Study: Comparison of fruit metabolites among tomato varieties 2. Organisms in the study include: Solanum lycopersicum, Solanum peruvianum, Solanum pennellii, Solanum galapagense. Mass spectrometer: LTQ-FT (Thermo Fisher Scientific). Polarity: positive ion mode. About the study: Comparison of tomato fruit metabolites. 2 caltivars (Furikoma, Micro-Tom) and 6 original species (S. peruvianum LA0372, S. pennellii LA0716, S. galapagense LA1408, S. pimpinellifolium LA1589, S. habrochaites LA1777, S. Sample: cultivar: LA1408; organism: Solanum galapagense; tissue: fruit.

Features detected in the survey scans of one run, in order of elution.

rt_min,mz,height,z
6.35,204.088,1.3e4,-
6.37,222.097,6.7e4,-
6.37,234.097,3.8e4,-
6.37,885.249,2.0e4,-
6.37,381.075,1.8e4,-
6.37,279.048,1.5e4,-
6.40,503.209,6.4e4,-
6.40,285.118,5.7e4,-
6.40,161.092,3.3e4,-
6.40,609.270,3.2e4,-
6.43,380.032,6.3e4,-
6.43,376.034,3.1e4,-
6.45,286.091,7.6e4,-
6.45,249.206,4.1e4,-
6.45,783.215,3.7e4,-
6.45,344.126,1.6e4,-
6.48,364.269,5.2e4,-
6.48,251.076,4.4e4,-
6.48,431.139,2.8e4,-
6.50,296.134,5.1e4,-
6.50,523.186,5.1e4,-
6.50,449.149,3.7e4,-
6.50,611.202,2.9e4,-
6.50,1066.311,2.4e4,-
6.50,832.290,2.0e4,-
6.53,1369.467,5.2e4,-
6.56,268.085,3.2e4,-
6.56,610.199,2.9e4,-
6.56,458.192,2.7e4,-
6.58,1065.308,5.0e4,-
6.61,360.150,1.0e5,-
6.61,702.265,6.9e4,-
6.61,1044.377,2.7e4,-
6.61,378.028,1.6e4,-
6.64,222.097,7.4e4,-
6.66,513.084,3.9e4,-
6.69,428.037,3.9e4,-
6.72,522.201,6.9e4,1
6.72,935.307,3.7e4,-
6.74,847.292,6.0e4,-
